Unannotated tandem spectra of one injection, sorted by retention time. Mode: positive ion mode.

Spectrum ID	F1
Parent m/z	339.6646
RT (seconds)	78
|Mass|relative abundance|
|-----|-----|
|86.0948|17.7|
|147.0758|26.4|
|189.0759|17.9|
|190.0609|67.8|
|217.0708|23.2|
|227.1037|22.6|
|235.0827|100.0|
|244.1286|36.0|
|304.1021|54.9|
|322.1144|48.7|

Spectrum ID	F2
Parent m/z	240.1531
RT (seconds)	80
|Mass|relative abundance|
|-----|-----|
|86.0964|100.0|
|87.0987|6.0|
|110.0708|43.2|
|156.0764|93.9|
|157.0777|5.3|
|166.0603|8.6|
|199.1811|10.0|
|211.1424|5.1|
|235.1193|16.9|
|236.1214|6.0|

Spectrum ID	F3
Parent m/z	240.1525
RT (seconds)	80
|Mass|relative abundance|
|-----|-----|
|84.0799|4.9|
|86.0962|100.0|
|87.0970|4.3|
|110.0705|60.7|
|156.0767|85.4|
|157.0817|5.3|
|166.0608|9.1|
|183.1465|3.7|
|199.1766|4.5|
|235.1169|23.1|

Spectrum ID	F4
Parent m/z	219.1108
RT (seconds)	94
|Mass|relative abundance|
|-----|-----|
|107.0459|9.3|
|120.0838|6.0|
|143.1182|13.5|
|145.0833|16.7|
|156.0792|15.3|
|169.0187|16.3|
|172.0781|12.6|
|219.1100|100.0|

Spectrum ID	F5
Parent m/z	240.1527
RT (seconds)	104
|Mass|relative abundance|
|-----|-----|
|86.0961|59.4|
|110.0709|100.0|
|116.0614|14.4|
|145.0843|14.0|
|156.0755|12.2|
|166.0614|51.5|
|178.1265|9.0|
|223.1552|16.9|
|234.1231|20.8|
|235.1182|12.4|

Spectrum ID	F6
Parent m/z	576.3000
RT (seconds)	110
|Mass|relative abundance|
|-----|-----|
|110.0711|26.7|
|155.0925|17.3|
|217.1190|28.8|
|235.1189|15.6|
|266.1245|26.1|
|314.1708|100.0|
|315.1729|17.6|
|363.1775|13.3|
|419.7192|27.9|
|576.2995|40.6|

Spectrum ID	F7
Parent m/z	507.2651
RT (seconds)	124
|Mass|relative abundance|
|-----|-----|
|84.0812|9.4|
|110.0706|55.6|
|129.1021|12.7|
|147.1111|5.1|
|244.1664|31.1|
|245.1669|7.6|
|266.1598|10.6|
|371.6874|6.2|
|377.1962|6.9|
|507.2656|100.0|

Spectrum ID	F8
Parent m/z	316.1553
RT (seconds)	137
|Mass|relative abundance|
|-----|-----|
|86.0934|9.4|
|104.0495|16.0|
|112.0832|11.3|
|183.1184|8.8|
|188.0882|19.7|
|200.1442|13.6|
|213.0796|8.1|
|229.1474|39.2|
|272.1261|100.0|
|273.1307|10.7|

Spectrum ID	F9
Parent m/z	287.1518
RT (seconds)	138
|Mass|relative abundance|
|-----|-----|
|112.0829|18.4|
|116.0665|100.0|
|120.0765|12.3|
|127.0827|13.2|
|142.0925|37.4|
|155.0763|8.6|
|169.1028|15.2|
|186.1293|18.9|
|197.0970|6.3|
|214.1229|66.2|

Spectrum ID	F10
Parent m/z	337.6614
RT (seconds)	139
|Mass|relative abundance|
|-----|-----|
|130.0427|15.5|
|136.0679|11.9|
|143.1099|74.1|
|147.0684|18.3|
|171.1033|17.1|
|227.0899|12.3|
|233.1153|19.3|
|244.1161|100.0|
|245.1196|8.8|
|261.1095|15.2|

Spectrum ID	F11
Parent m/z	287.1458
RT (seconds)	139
|Mass|relative abundance|
|-----|-----|
|86.0919|13.7|
|110.0653|9.4|
|112.0797|12.1|
|116.0640|100.0|
|120.0741|19.6|
|127.0804|11.6|
|142.0892|37.8|
|169.0991|21.4|
|186.1264|17.2|
|214.1182|63.9|

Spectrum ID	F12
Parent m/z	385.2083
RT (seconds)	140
|Mass|relative abundance|
|-----|-----|
|86.0881|7.4|
|127.0744|14.3|
|155.0668|13.9|
|169.1169|3.6|
|215.1189|100.0|
|216.1216|7.2|
|268.1409|3.4|
|272.1347|34.0|
|273.1388|3.9|
|385.2085|8.9|

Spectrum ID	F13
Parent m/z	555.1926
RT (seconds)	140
|Mass|relative abundance|
|-----|-----|
|120.0693|18.1|
|136.0625|19.0|
|244.1064|14.8|
|245.0903|100.0|
|246.0928|11.6|
|283.1179|10.3|
|311.1097|3.4|
|553.2825|7.7|

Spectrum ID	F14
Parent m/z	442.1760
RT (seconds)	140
|Mass|relative abundance|
|-----|-----|
|84.0364|62.0|
|86.0879|54.3|
|102.0446|39.6|
|110.0602|100.0|
|116.0591|87.1|
|129.0901|35.9|
|203.0834|76.0|
|217.0611|26.4|
|231.0758|26.1|
|245.0528|41.4|

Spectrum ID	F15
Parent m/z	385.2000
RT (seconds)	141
|Mass|relative abundance|
|-----|-----|
|86.0858|21.3|
|127.0716|19.6|
|128.0893|6.5|
|155.0638|19.9|
|171.0934|6.5|
|215.1143|100.0|
|216.1161|13.0|
|229.1287|13.9|
|272.1297|37.6|
|385.2001|10.2|

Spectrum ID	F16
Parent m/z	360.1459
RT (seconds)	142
|Mass|relative abundance|
|-----|-----|
|104.0386|19.1|
|116.0550|6.1|
|120.0644|6.0|
|201.0785|10.3|
|217.1042|16.5|
|229.0689|10.3|
|229.1234|100.0|
|230.1261|9.6|
|245.0947|9.0|
|360.1458|30.2|

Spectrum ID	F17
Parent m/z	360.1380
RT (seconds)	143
|Mass|relative abundance|
|-----|-----|
|86.0831|19.0|
|104.0359|17.3|
|116.0524|16.1|
|120.0613|14.3|
|200.1077|34.8|
|217.1003|56.5|
|229.0649|12.9|
|229.1190|100.0|
|245.0904|31.8|
|360.1382|31.3|

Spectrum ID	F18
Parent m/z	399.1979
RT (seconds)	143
|Mass|relative abundance|
|-----|-----|
|86.0828|34.8|
|116.0518|9.3|
|143.0949|13.8|
|171.0863|14.3|
|183.1192|5.7|
|201.0931|11.5|
|215.1055|11.1|
|229.1188|100.0|
|230.1219|6.2|
|284.1523|5.5|

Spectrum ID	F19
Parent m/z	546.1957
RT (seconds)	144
|Mass|relative abundance|
|-----|-----|
|116.0499|20.4|
|136.0515|26.5|
|143.0926|13.0|
|215.1009|14.0|
|233.0871|51.0|
|261.0768|89.1|
|262.0796|14.1|
|268.1173|15.5|
|376.1205|100.0|
|377.1228|22.1|

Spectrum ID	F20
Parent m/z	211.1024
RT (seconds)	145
|Mass|relative abundance|
|-----|-----|
|86.0796|12.6|
|98.0413|5.5|
|114.0662|2.9|
|138.1005|4.6|
|153.0346|1.4|
|154.0432|13.8|
|155.0490|1.5|
|155.1237|2.5|
|183.1139|8.2|
|211.1023|100.0|

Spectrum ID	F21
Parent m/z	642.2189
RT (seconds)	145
|Mass|relative abundance|
|-----|-----|
|115.0634|9.9|
|198.0844|8.7|
|226.0740|26.3|
|355.0921|9.7|
|357.1051|4.4|
|472.1466|100.0|
|473.1490|21.4|
|525.1619|9.4|
|640.2396|4.8|
|642.2177|13.5|

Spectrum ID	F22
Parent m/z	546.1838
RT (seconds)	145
|Mass|relative abundance|
|-----|-----|
|86.0791|13.8|
|136.0487|32.5|
|183.1122|21.0|
|211.1027|19.3|
|215.0961|28.9|
|233.0820|22.3|
|261.0720|40.0|
|286.1193|100.0|
|300.1328|19.8|
|376.1122|51.6|

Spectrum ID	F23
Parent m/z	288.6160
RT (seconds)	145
|Mass|relative abundance|
|-----|-----|
|83.0421|4.2|
|86.0775|22.4|
|110.0468|100.0|
|111.0493|5.2|
|116.0451|72.9|
|178.0950|27.0|
|223.1067|41.5|
|224.1093|4.1|
|251.0954|45.7|
|252.0981|5.5|

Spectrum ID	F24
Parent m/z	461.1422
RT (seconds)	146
|Mass|relative abundance|
|-----|-----|
|101.0489|3.4|
|157.0629|15.6|
|205.0556|16.3|
|229.1047|100.0|
|230.1072|11.4|
|233.0450|4.9|

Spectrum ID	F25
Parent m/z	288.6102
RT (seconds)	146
|Mass|relative abundance|
|-----|-----|
|86.0755|25.5|
|95.0375|3.6|
|110.0447|100.0|
|111.0476|5.1|
|116.0425|70.2|
|138.0326|4.0|
|178.0912|25.4|
|223.1021|40.2|
|251.0903|43.4|
|252.0921|5.5|

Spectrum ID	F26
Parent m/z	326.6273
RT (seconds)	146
|Mass|relative abundance|
|-----|-----|
|86.0756|38.8|
|130.0186|15.3|
|147.0408|23.4|
|169.0931|27.0|
|185.1207|41.9|
|197.0812|16.0|
|213.1086|18.8|
|227.0492|15.4|
|244.0709|100.0|
|310.1386|14.6|

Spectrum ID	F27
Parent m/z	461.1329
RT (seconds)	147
|Mass|relative abundance|
|-----|-----|
|110.0445|6.6|
|157.0593|14.9|
|205.0519|14.7|
|223.1025|3.3|
|229.1000|100.0|
|230.1026|10.4|
|233.0387|3.8|
|251.0898|6.5|

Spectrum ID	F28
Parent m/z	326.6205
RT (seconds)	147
|Mass|relative abundance|
|-----|-----|
|86.0738|33.5|
|130.0158|15.9|
|147.0382|22.7|
|169.0896|25.6|
|185.1166|42.7|
|197.0775|14.9|
|213.1042|20.1|
|227.0435|16.1|
|244.0659|100.0|
|310.1325|14.6|

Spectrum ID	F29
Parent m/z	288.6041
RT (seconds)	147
|Mass|relative abundance|
|-----|-----|
|86.0740|24.1|
|110.0424|100.0|
|116.0402|70.9|
|117.0436|4.3|
|138.0300|4.2|
|178.0873|23.8|
|223.0979|38.3|
|224.1001|4.3|
|251.0851|44.6|
|252.0873|4.6|

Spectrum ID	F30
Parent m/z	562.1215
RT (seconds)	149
|Mass|relative abundance|
|-----|-----|
|104.0214|12.1|
|130.0469|9.6|
|175.0547|6.2|
|185.0363|10.2|
|203.0416|7.2|
|229.0859|100.0|
|230.0887|12.0|
|316.0377|8.9|
|360.0869|15.2|
|562.1213|3.5|

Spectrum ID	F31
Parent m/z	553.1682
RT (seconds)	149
|Mass|relative abundance|
|-----|-----|
|167.0312|10.5|
|184.0524|8.4|
|211.0805|9.6|
|212.0390|17.4|
|229.0858|48.3|
|309.0516|14.4|
|325.0895|19.9|
|343.0940|10.4|
|440.1180|20.2|
|553.1677|100.0|

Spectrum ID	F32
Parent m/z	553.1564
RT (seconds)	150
|Mass|relative abundance|
|-----|-----|
|86.0686|9.1|
|211.0761|10.4|
|212.0350|17.0|
|229.0812|45.7|
|230.0411|20.4|
|309.0461|13.5|
|325.0822|21.7|
|343.0888|12.0|
|440.1086|21.0|
|553.1565|100.0|

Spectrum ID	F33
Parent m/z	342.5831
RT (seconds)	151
|Mass|relative abundance|
|-----|-----|
|86.0669|100.0|
|133.0159|19.4|
|185.0995|17.6|
|213.0148|47.6|
|214.0762|14.9|
|215.0658|36.2|
|229.0767|33.3|
|230.0353|45.6|
|243.0502|96.2|
|244.0519|9.3|

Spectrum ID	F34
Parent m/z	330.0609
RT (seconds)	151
|Mass|relative abundance|
|-----|-----|
|120.0404|40.7|
|130.0058|17.1|
|143.0675|36.7|
|148.0104|17.9|
|169.0399|13.0|
|171.0541|18.1|
|194.0578|18.8|
|217.0607|53.4|
|245.0312|100.0|
|268.0726|41.7|

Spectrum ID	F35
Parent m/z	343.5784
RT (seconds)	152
|Mass|relative abundance|
|-----|-----|
|86.0647|13.3|
|112.0463|18.1|
|127.0402|14.2|
|142.0457|32.4|
|156.0381|14.4|
|169.0471|19.7|
|186.0670|15.9|
|214.0523|39.2|
|229.0713|100.0|
|230.0738|11.2|

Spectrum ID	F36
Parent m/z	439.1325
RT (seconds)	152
|Mass|relative abundance|
|-----|-----|
|86.0649|13.5|
|98.0242|5.5|
|126.0094|8.0|
|183.0831|34.9|
|211.0679|55.5|
|229.0711|54.3|
|230.0745|5.2|
|326.0891|100.0|
|327.0920|14.4|
|439.1324|24.9|

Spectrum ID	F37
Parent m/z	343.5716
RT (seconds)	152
|Mass|relative abundance|
|-----|-----|
|86.0633|11.7|
|112.0436|17.3|
|120.0344|12.8|
|127.0380|17.4|
|142.0429|33.5|
|156.0358|19.2|
|169.0430|28.6|
|186.0647|18.7|
|214.0485|45.4|
|229.0680|100.0|

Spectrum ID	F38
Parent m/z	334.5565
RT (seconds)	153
|Mass|relative abundance|
|-----|-----|
|86.0636|46.4|
|125.0219|9.2|
|141.0483|11.2|
|156.0426|16.5|
|167.0170|17.8|
|184.0372|12.0|
|195.0021|8.3|
|201.0465|100.0|
|212.0219|50.0|
|229.0673|49.1|

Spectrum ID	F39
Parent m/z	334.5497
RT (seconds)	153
|Mass|relative abundance|
|-----|-----|
|86.0614|39.6|
|125.0199|9.5|
|141.0443|8.7|
|156.0398|19.8|
|167.0145|19.3|
|184.0337|19.2|
|194.9960|8.8|
|201.0428|100.0|
|212.0179|59.4|
|229.0622|49.2|

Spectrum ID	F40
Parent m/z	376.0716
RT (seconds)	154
|Mass|relative abundance|
|-----|-----|
|86.0620|6.1|
|120.0320|30.3|
|217.0464|19.8|
|229.0622|100.0|
|230.0652|8.5|
|245.0297|16.8|
|376.0714|23.4|

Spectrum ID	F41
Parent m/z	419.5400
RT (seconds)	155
|Mass|relative abundance|
|-----|-----|
|155.0130|24.8|
|183.0685|12.0|
|212.9924|13.5|
|217.0371|21.8|
|230.0109|100.0|
|231.0136|10.6|
|245.0200|13.1|
|337.0742|36.8|
|365.0568|27.3|
|399.0251|12.2|

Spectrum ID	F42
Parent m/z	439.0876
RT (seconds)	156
|Mass|relative abundance|
|-----|-----|
|86.0562|31.5|
|116.0164|17.4|
|183.0640|43.9|
|211.0461|100.0|
|212.0485|10.8|
|229.0488|28.1|
|324.0775|56.5|
|325.0800|9.1|
|326.0565|31.0|
|439.0877|64.3|

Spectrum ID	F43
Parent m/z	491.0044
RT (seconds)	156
|Mass|relative abundance|
|-----|-----|
|104.0045|50.4|
|116.0166|37.1|
|120.0247|82.8|
|217.0328|29.5|
|228.9941|42.5|
|245.0150|32.1|
|263.0164|56.6|
|360.0245|37.5|
|375.9944|97.9|
|491.0039|100.0|

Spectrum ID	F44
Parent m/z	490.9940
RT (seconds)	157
|Mass|relative abundance|
|-----|-----|
|104.0017|43.6|
|116.0135|33.0|
|120.0221|90.4|
|217.0277|33.3|
|228.9904|45.6|
|229.0435|37.9|
|263.0114|59.1|
|360.0163|32.5|
|375.9858|97.0|
|490.9936|100.0|

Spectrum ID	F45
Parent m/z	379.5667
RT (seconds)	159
|Mass|relative abundance|
|-----|-----|
|102.0167|56.7|
|118.0419|98.8|
|120.0357|52.1|
|143.0646|70.7|
|171.0490|54.2|
|217.0529|100.0|
|227.0185|70.5|
|245.0367|80.0|
|268.0661|58.8|
|344.0539|74.4|

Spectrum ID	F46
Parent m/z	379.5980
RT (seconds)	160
|Mass|relative abundance|
|-----|-----|
|102.0252|49.6|
|118.0518|100.0|
|143.0761|67.7|
|171.0631|41.5|
|199.0505|30.2|
|217.0708|91.6|
|227.0368|59.3|
|245.0576|94.0|
|268.0886|52.8|
|344.0815|70.2|

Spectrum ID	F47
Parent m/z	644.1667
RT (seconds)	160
|Mass|relative abundance|
|-----|-----|
|127.0495|23.2|
|155.0363|24.3|
|199.0497|13.1|
|217.0705|15.1|
|227.0373|15.4|
|229.0883|100.0|
|344.0821|54.8|
|530.1437|67.7|
|531.1462|20.0|
|588.1318|40.8|

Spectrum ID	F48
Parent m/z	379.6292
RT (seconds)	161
|Mass|relative abundance|
|-----|-----|
|102.0335|47.8|
|118.0617|94.6|
|143.0888|69.0|
|171.0777|44.3|
|217.0889|100.0|
|227.0559|61.0|
|229.0704|53.5|
|245.0778|81.2|
|268.1088|64.5|
|344.1118|76.8|

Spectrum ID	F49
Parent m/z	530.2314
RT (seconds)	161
|Mass|relative abundance|
|-----|-----|
|120.0654|5.1|
|127.0706|16.1|
|155.0621|21.5|
|229.1263|100.0|
|230.1291|12.6|
|274.1212|4.3|
|302.1123|12.1|
|376.1762|8.3|
|399.1527|4.4|
|530.2309|14.0|

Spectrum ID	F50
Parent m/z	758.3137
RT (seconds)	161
|Mass|relative abundance|
|-----|-----|
|199.0823|42.0|
|217.1056|40.9|
|227.0745|39.3|
|229.0903|29.5|
|229.1259|28.6|
|244.0994|29.5|
|344.1382|100.0|
|588.2290|94.2|
|589.2325|29.8|
|758.3130|90.6|

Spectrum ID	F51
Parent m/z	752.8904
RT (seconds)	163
|Mass|relative abundance|
|-----|-----|
|120.0765|17.7|
|183.1416|29.7|
|215.1298|100.0|
|217.1243|18.3|
|226.1083|50.5|
|229.1436|22.6|
|340.1468|27.5|
|344.1678|19.3|
|453.2285|16.2|
|653.3353|42.0|

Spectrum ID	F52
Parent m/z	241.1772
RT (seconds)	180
|Mass|relative abundance|
|-----|-----|
|126.0540|7.7|
|129.1041|7.7|
|169.0517|8.5|
|169.9487|7.3|
|179.0648|12.8|
|196.1474|12.0|
|206.0660|9.4|
|211.1376|9.8|
|223.0815|9.8|
|241.1781|100.0|

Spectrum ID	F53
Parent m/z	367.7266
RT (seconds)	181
|Mass|relative abundance|
|-----|-----|
|147.0759|19.1|
|154.1212|100.0|
|155.1275|16.8|
|169.1339|31.1|
|182.1172|34.4|
|227.0991|18.9|
|244.1270|46.5|
|245.1298|21.0|
|267.2066|25.0|
|295.2008|70.0|

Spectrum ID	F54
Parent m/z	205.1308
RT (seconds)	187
|Mass|relative abundance|
|-----|-----|
|118.0610|11.0|
|130.9980|13.6|
|146.0622|26.3|
|159.0868|11.8|
|162.9819|14.9|
|170.0605|10.5|
|184.0183|12.7|
|188.0689|85.1|
|189.0759|20.6|
|205.1302|100.0|

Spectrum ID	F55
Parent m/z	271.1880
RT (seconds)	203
|Mass|relative abundance|
|-----|-----|
|88.0736|9.5|
|123.1169|8.6|
|159.0758|12.1|
|187.8281|10.8|
|195.1401|14.7|
|226.9398|15.9|
|234.9441|7.3|
|249.0843|8.6|
|249.9854|9.5|
|271.1878|100.0|

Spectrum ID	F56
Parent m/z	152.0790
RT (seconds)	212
|Mass|relative abundance|
|-----|-----|
|95.0082|22.0|
|110.0429|19.0|
|111.0523|18.0|
|118.0542|27.0|
|120.0557|26.0|
|129.0628|100.0|
|132.0382|25.5|
|138.0231|24.5|
|138.0694|28.0|
|147.0218|18.0|

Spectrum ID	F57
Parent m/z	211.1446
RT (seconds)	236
|Mass|relative abundance|
|-----|-----|
|86.0947|18.8|
|98.0572|12.0|
|114.0923|12.7|
|151.0883|6.1|
|153.0649|7.7|
|154.1247|7.9|
|183.1459|12.2|
|184.1532|9.3|
|194.1226|8.4|
|211.1454|100.0|

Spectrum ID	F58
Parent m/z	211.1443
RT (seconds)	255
|Mass|relative abundance|
|-----|-----|
|86.0942|7.1|
|97.9764|4.1|
|98.0589|10.8|
|154.0716|3.9|
|155.0763|3.4|
|183.1510|12.2|
|186.9323|4.8|
|193.0913|3.8|
|194.9119|4.5|
|211.1454|100.0|

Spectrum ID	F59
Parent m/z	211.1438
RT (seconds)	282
|Mass|relative abundance|
|-----|-----|
|86.0932|8.0|
|86.1115|10.7|
|98.0580|10.7|
|105.0405|7.2|
|114.0939|9.9|
|138.1318|7.4|
|153.0597|7.2|
|154.0724|12.4|
|199.0394|7.7|
|211.1455|100.0|

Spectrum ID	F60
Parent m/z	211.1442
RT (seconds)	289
|Mass|relative abundance|
|-----|-----|
|76.9277|7.4|
|83.0499|6.7|
|86.0939|21.0|
|98.0615|17.3|
|115.9564|7.9|
|153.0775|7.4|
|157.0626|7.7|
|183.1506|10.2|
|188.1150|6.2|
|211.1456|100.0|

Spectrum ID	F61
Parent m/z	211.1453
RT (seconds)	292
|Mass|relative abundance|
|-----|-----|
|74.9371|11.0|
|86.0949|9.6|
|98.0581|6.4|
|138.1255|8.8|
|151.0364|5.3|
|154.0574|9.1|
|155.1555|8.3|
|172.9414|8.8|
|187.0277|7.5|
|211.1455|100.0|

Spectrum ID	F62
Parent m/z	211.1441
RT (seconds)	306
|Mass|relative abundance|
|-----|-----|
|86.0593|9.0|
|86.0993|15.0|
|97.0600|8.1|
|97.9890|7.5|
|114.0901|17.1|
|154.0724|12.0|
|166.1206|8.7|
|183.1454|12.0|
|185.1697|8.1|
|211.1460|100.0|

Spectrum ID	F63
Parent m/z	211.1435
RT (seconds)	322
|Mass|relative abundance|
|-----|-----|
|86.0968|18.1|
|96.9955|8.1|
|98.0587|30.7|
|114.0869|8.7|
|116.9502|9.3|
|125.9840|6.9|
|138.1232|5.7|
|158.1143|7.2|
|183.0968|7.8|
|211.1457|100.0|

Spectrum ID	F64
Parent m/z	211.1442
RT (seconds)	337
|Mass|relative abundance|
|-----|-----|
|86.0960|17.0|
|114.0878|5.8|
|139.1127|6.1|
|140.9637|5.2|
|152.9471|5.2|
|155.1041|6.7|
|183.1405|9.7|
|194.1167|9.7|
|207.1269|9.7|
|211.1454|100.0|

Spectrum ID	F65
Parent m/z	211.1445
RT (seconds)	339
|Mass|relative abundance|
|-----|-----|
|82.9400|6.6|
|86.1010|22.2|
|110.0659|8.2|
|111.0393|6.8|
|138.1261|7.4|
|154.0808|12.3|
|158.1160|7.4|
|168.1103|6.6|
|183.1432|6.6|
|211.1454|100.0|

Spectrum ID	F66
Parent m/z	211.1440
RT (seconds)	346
|Mass|relative abundance|
|-----|-----|
|86.0955|12.1|
|98.0576|9.8|
|114.0952|8.9|
|138.1297|7.6|
|143.0969|6.9|
|151.0648|7.6|
|165.0644|7.1|
|183.1503|10.3|
|189.0822|8.2|
|211.1454|100.0|

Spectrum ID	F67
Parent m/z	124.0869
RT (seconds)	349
|Mass|relative abundance|
|-----|-----|
|81.0131|9.6|
|83.0494|6.6|
|100.9480|13.8|
|108.0368|6.3|
|124.0881|100.0|

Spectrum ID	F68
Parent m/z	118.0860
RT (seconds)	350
|Mass|relative abundance|
|-----|-----|
|94.9422|6.1|
|118.0854|100.0|

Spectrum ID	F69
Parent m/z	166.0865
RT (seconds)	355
|Mass|relative abundance|
|-----|-----|
|84.9602|16.2|
|120.0778|100.0|
|122.0831|9.8|
|123.0786|8.7|
|124.0872|18.5|
|133.0510|10.9|
|137.0585|8.7|
|147.0989|9.4|
|153.0559|10.6|
|166.0898|52.1|

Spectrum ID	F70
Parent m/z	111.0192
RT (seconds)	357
|Mass|relative abundance|
|-----|-----|
|78.9988|32.9|
|83.9960|7.9|
|88.0037|73.3|
|93.0032|14.8|
|96.0142|16.2|
|97.0091|100.0|
|106.0134|4.7|
|111.0193|20.2|

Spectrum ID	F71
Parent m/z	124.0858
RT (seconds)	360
|Mass|relative abundance|
|-----|-----|
|84.9584|7.6|
|105.9199|11.0|
|106.0660|6.4|
|106.1057|4.5|
|124.0849|100.0|

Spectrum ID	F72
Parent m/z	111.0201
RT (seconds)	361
|Mass|relative abundance|
|-----|-----|
|79.0001|28.0|
|79.9952|8.9|
|83.9995|15.8|
|87.0043|47.0|
|88.0036|45.2|
|91.9900|8.9|
|93.0015|20.5|
|97.0091|100.0|
|98.0045|11.8|
|106.0130|14.1|

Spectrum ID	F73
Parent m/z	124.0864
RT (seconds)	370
|Mass|relative abundance|
|-----|-----|
|84.9467|7.9|
|84.9602|8.9|
|104.0585|4.9|
|106.0734|7.9|
|124.0851|100.0|

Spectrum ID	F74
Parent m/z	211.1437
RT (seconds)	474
|Mass|relative abundance|
|-----|-----|
|83.0873|5.7|
|85.0929|6.2|
|86.0937|10.1|
|98.0597|12.8|
|125.9691|5.4|
|148.0775|5.7|
|154.0786|16.6|
|156.9854|7.1|
|183.1470|14.7|
|211.1456|100.0|

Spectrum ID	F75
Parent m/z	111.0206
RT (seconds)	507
|Mass|relative abundance|
|-----|-----|
|78.9985|20.8|
|83.9982|33.2|
|84.9474|6.7|
|88.0045|100.0|
|90.0018|11.1|
|97.0107|70.8|
|98.0034|11.4|
|100.0795|6.4|
|105.9928|8.1|
|106.0118|7.7|

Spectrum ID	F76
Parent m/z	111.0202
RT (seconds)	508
|Mass|relative abundance|
|-----|-----|
|79.0000|28.0|
|80.9948|11.6|
|83.9960|14.1|
|88.0037|100.0|
|89.0044|21.7|
|97.0105|40.6|
|98.0038|12.1|
|98.9972|10.1|
|100.0153|8.3|
|106.0139|12.1|

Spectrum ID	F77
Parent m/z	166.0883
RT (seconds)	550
|Mass|relative abundance|
|-----|-----|
|103.0548|11.2|
|115.9641|5.8|
|120.0795|100.0|
|124.0837|22.0|
|125.0812|21.0|
|147.0973|7.7|
|148.0822|8.3|
|149.0595|7.2|
|151.0727|6.7|
|166.0898|25.2|

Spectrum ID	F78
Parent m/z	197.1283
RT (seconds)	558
|Mass|relative abundance|
|-----|-----|
|85.0658|9.1|
|132.0731|9.5|
|144.0834|8.7|
|154.0909|8.3|
|169.1345|14.7|
|181.0665|4.8|
|183.0915|7.5|
|197.1252|100.0|

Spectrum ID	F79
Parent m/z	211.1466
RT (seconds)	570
|Mass|relative abundance|
|-----|-----|
|85.0458|15.5|
|86.0933|12.1|
|97.0972|8.3|
|133.0864|8.3|
|153.1136|12.1|
|153.1666|18.6|
|154.0680|9.5|
|159.0962|11.4|
|185.1369|9.1|
|211.1458|100.0|

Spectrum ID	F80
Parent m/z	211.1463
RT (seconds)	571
|Mass|relative abundance|
|-----|-----|
|86.0949|21.9|
|97.1038|11.0|
|98.0625|19.4|
|135.0892|10.2|
|140.1107|9.2|
|140.1461|8.5|
|150.0681|9.2|
|155.1564|9.5|
|171.0740|9.2|
|211.1462|100.0|

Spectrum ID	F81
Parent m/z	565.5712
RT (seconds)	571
|Mass|relative abundance|
|-----|-----|
|281.2993|16.0|
|282.2827|96.8|
|283.2843|15.0|
|299.3084|38.1|
|300.3134|13.2|
|309.3281|26.6|
|310.3143|100.0|
|311.3177|20.0|
|327.3409|30.3|
|565.5724|54.7|

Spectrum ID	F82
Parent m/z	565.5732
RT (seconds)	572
|Mass|relative abundance|
|-----|-----|
|281.2973|27.0|
|282.2820|100.0|
|283.2831|15.7|
|299.3083|44.2|
|309.3301|21.8|
|310.3138|80.1|
|311.3175|17.9|
|327.3408|41.4|
|328.3456|7.9|
|565.5720|70.1|

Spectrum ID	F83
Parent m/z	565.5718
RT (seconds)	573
|Mass|relative abundance|
|-----|-----|
|281.2986|27.5|
|282.2812|92.0|
|283.2876|18.3|
|299.3083|69.7|
|309.3284|32.0|
|310.3128|97.4|
|311.3168|16.6|
|327.3409|52.9|
|328.3439|14.4|
|565.5724|100.0|

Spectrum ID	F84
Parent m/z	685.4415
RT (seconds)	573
|Mass|relative abundance|
|-----|-----|
|181.0824|0.9|
|306.8229|1.0|
|327.0858|1.4|
|329.0869|1.4|
|355.0728|1.1|
|459.2601|1.0|
|486.3931|1.3|
|665.4921|1.3|
|667.6349|1.0|
|685.4426|100.0|

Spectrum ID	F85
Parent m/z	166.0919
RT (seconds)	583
|Mass|relative abundance|
|-----|-----|
|103.0577|3.4|
|109.0727|5.0|
|120.0822|100.0|
|121.0487|3.5|
|124.0860|24.1|
|125.0840|10.5|
|132.0717|3.9|
|148.0836|5.9|
|150.0878|4.3|
|166.0958|59.9|

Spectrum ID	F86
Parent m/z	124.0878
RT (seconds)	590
|Mass|relative abundance|
|-----|-----|
|82.0640|0.6|
|83.0603|3.5|
|104.0605|0.7|
|106.0753|2.5|
|107.0641|1.7|
|124.0882|100.0|

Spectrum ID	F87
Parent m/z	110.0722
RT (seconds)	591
|Mass|relative abundance|
|-----|-----|
|80.0431|9.3|
|81.0490|10.3|
|83.0590|4.3|
|87.0068|9.3|
|88.0019|8.9|
|97.0074|19.6|
|110.0726|100.0|

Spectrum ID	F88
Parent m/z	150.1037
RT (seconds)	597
|Mass|relative abundance|
|-----|-----|
|80.9492|9.0|
|108.0556|6.7|
|109.0813|6.7|
|110.0589|6.7|
|110.0875|9.2|
|122.0728|5.4|
|133.0768|11.3|
|135.0515|5.9|
|137.1008|8.7|
|150.1048|100.0|

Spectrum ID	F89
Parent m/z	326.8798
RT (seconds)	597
|Mass|relative abundance|
|-----|-----|
|90.9768|100.0|
|133.0638|5.8|
|149.0600|6.2|
|158.9672|9.5|
|215.8920|5.5|
|282.3345|7.5|
|283.3267|8.2|
|292.1265|8.0|
|325.1831|9.1|
|325.3343|11.9|

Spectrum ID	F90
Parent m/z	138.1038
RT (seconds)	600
|Mass|relative abundance|
|-----|-----|
|80.0473|3.1|
|97.0730|2.9|
|122.0851|6.0|
|123.0723|4.1|
|138.1045|100.0|

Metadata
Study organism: Homo sapiens
Acquired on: maXis
Strain: Staphylococcus lugdunensis M23590
Extract: SPE, 100% methanol elution
Setting: aerobic
Method: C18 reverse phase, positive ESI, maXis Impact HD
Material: culture supernatant
Medium: tryptic soy broth
Dataset: HMP cultures full set
Accession: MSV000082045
